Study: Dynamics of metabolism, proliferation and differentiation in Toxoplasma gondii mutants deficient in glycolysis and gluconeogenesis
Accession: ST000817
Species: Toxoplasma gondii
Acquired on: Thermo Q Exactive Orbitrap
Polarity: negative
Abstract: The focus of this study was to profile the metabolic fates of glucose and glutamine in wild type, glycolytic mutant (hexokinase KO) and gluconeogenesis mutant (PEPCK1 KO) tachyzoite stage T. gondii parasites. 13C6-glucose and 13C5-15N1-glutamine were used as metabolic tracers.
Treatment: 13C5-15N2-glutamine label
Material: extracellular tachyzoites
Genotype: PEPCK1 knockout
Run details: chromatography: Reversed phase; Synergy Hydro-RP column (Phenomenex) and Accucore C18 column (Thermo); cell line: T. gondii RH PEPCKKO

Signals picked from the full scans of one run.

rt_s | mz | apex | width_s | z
1037 | 160.068 | 6.2e4 | 3 | -
1037 | 526.352 | 1.1e5 | 9 | -
1037 | 773.533 | 7.4e4 | 8 | -
1037 | 436.878 | 6.9e4 | 2 | -
1037 | 325.906 | 6.8e4 | 8 | -
1037 | 536.300 | 6.2e4 | 3 | -
1037 | 146.965 | 1.2e5 | 5 | -
1037 | 137.966 | 6.4e4 | 7 | -
1038 | 396.891 | 9.1e4 | 10 | -
1038 | 446.906 | 8.5e4 | 2 | -
1038 | 362.941 | 9.8e4 | 8 | -
1038 | 201.821 | 6.3e4 | 6 | -
1039 | 386.861 | 8.8e4 | 10 | -
1039 | 156.873 | 7.4e4 | 8 | -
1039 | 179.879 | 6.5e4 | 9 | -
1039 | 167.836 | 7.8e4 | 5 | -
1039 | 831.660 | 6.5e4 | 13 | -
1039 | 169.833 | 7.6e4 | 5 | -
1040 | 247.809 | 1.7e5 | 10 | -
1040 | 156.876 | 9.9e4 | 13 | -
1040 | 125.060 | 9.5e4 | 10 | -
1040 | 138.920 | 9.1e4 | 6 | -
1040 | 158.874 | 6.9e4 | 3 | -
1040 | 246.926 | 3.5e5 | 67 | -
1040 | 261.134 | 3.5e5 | 2 | -
1040 | 201.112 | 3.4e5 | 6 | -
1040 | 199.097 | 3.0e5 | 40 | -
1040 | 247.118 | 2.5e5 | 2 | -
1040 | 166.013 | 2.1e5 | 8 | -
1040 | 174.084 | 1.8e5 | 2 | -
1040 | 233.103 | 1.8e5 | 3 | -
1040 | 213.076 | 1.4e5 | 2 | -
1040 | 215.092 | 1.3e5 | 10 | -
1040 | 283.191 | 1.3e5 | 9 | -
1040 | 219.087 | 1.2e5 | 8 | -
1040 | 179.034 | 1.2e5 | 14 | -
1040 | 243.160 | 9.2e4 | 5 | -
1040 | 229.108 | 8.5e4 | 12 | -
1040 | 257.139 | 8.3e4 | 13 | -
1040 | 205.071 | 8.1e4 | 4 | -
